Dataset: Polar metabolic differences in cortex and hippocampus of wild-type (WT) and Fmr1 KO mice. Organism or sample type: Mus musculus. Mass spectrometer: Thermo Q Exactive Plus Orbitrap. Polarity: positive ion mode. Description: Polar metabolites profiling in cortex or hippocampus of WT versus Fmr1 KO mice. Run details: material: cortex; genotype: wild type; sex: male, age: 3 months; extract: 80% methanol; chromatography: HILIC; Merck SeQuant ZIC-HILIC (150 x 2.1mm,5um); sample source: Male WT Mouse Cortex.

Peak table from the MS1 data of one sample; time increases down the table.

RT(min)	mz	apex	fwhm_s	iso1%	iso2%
5.55	159.100	2.6e5	7	-	-
5.55	114.128	2.5e5	6	-	-
5.55	115.087	2.1e5	13	-	-
5.55	159.075	2.0e5	16	-	-
5.55	162.112	2.0e5	7	-	-
5.55	140.126	1.9e5	9	-	-
5.55	112.087	1.7e5	9	-	-
5.55	101.108	1.6e5	11	-	-
5.55	99.092	1.6e5	20	-	-
5.55	186.113	1.4e5	21	-	-
5.55	382.146	1.4e5	33	-	-
5.55	122.097	1.3e5	19	-	-
5.55	110.060	9.3e4	78	-	-
5.55	98.072	7.4e4	16	-	-
5.55	393.297	4.2e4	9	-	-
5.57	84.045	5.8e5	27	-	-
5.57	298.154	9.8e4	20	-	-
5.57	124.036	8.8e4	17	-	-
5.60	204.110	4.8e5	24	25	-
5.60	328.136	4.5e5	32	16	-
5.60	204.154	2.0e5	17	-	-
5.60	127.123	1.7e5	11	-	-
5.60	129.048	9.3e4	17	-	-
5.60	430.156	8.4e4	13	-	-
5.60	118.123	7.2e4	34	-	-
5.60	222.112	6.3e4	31	-	-
5.62	116.071	4.9e5	47	-	-
5.62	119.035	3.7e5	7	-	-
5.62	233.113	1.1e5	20	-	-
5.62	89.060	7.3e4	24	-	-
5.65	576.127	2.3e5	29	-	-
5.65	110.072	1.2e5	42	-	-
5.65	393.168	7.1e4	22	-	-
5.67	118.082	3.1e5	11	-	-
5.67	509.160	1.2e5	26	-	-
5.67	577.123	1.0e5	20	-	-
5.67	152.057	9.3e4	29	-	-
5.67	169.133	8.9e4	19	-	-
5.67	324.217	7.8e4	59	-	-
5.67	332.096	7.0e4	22	-	-
5.67	368.192	6.6e4	19	-	-
5.69	261.088	2.6e5	19	-	-
5.69	137.097	1.4e5	20	-	-
5.69	581.131	1.4e5	20	-	-
5.69	111.044	1.2e5	118	-	-
5.69	161.096	8.3e4	68	-	-
5.72	198.087	6.5e5	19	-	-
5.72	119.035	6.2e5	19	-	-
5.72	529.168	3.1e5	16	19	-
5.72	277.062	1.4e5	16	-	-
5.72	275.160	1.0e5	33	-	-
5.72	359.240	8.0e4	16	-	-
5.72	316.284	6.7e4	14	-	-
5.74	118.091	4.5e5	22	17	53
5.74	309.041	3.3e5	34	-	-
5.74	184.064	3.2e5	16	-	-
5.74	137.055	3.0e5	16	-	-
5.74	137.034	2.5e5	13	-	-
5.74	137.060	2.3e5	10	-	-
5.74	119.083	1.9e5	20	-	-
5.74	136.993	1.8e5	17	-	-
5.74	567.136	1.4e5	23	-	-
5.74	106.087	1.3e5	23	-	-
5.74	157.133	1.2e5	33	-	-
5.74	170.081	6.7e4	13	-	-
5.74	156.138	5.5e4	13	-	-
5.77	372.151	1.7e5	29	-	-
5.77	91.029	9.4e4	90	-	-
5.77	156.077	9.3e4	13	-	-
5.77	292.102	7.9e4	23	-	-
5.77	284.961	7.5e4	77	-	-
5.77	734.567	6.0e4	27	-	-
5.79	502.157	2.5e5	32	-	-
5.79	342.177	2.3e5	19	-	-
5.79	184.181	2.1e5	180	-	-
5.79	127.073	1.8e5	22	-	-
5.79	94.040	1.7e5	24	-	-
5.79	365.207	1.1e5	22	-	-
5.79	188.092	1.1e5	20	-	-
5.79	507.186	9.5e4	19	-	-
5.79	418.139	9.2e4	9	-	-
5.79	327.141	8.4e4	23	-	-
5.79	107.071	7.7e4	154	-	-
5.79	348.169	6.9e4	10	-	-
5.79	193.122	6.1e4	16	-	-
5.81	175.071	4.8e5	19	-	-
5.81	270.085	2.2e5	20	-	-
5.81	357.188	1.7e5	33	-	-
5.81	140.068	1.0e5	13	-	-
5.81	292.066	7.0e4	39	-	-
5.81	88.078	5.9e4	10	-	-
5.84	141.066	6.1e5	20	-	-
5.84	134.118	5.0e5	29	-	-
5.84	87.027	2.6e5	16	-	-
5.84	359.103	1.8e5	13	-	-
5.84	652.298	1.8e5	10	-	-
5.84	373.061	1.4e5	20	-	-
5.84	120.019	1.1e5	20	-	-
5.84	443.151	1.1e5	17	-	-
5.84	293.075	1.0e5	32	-	-
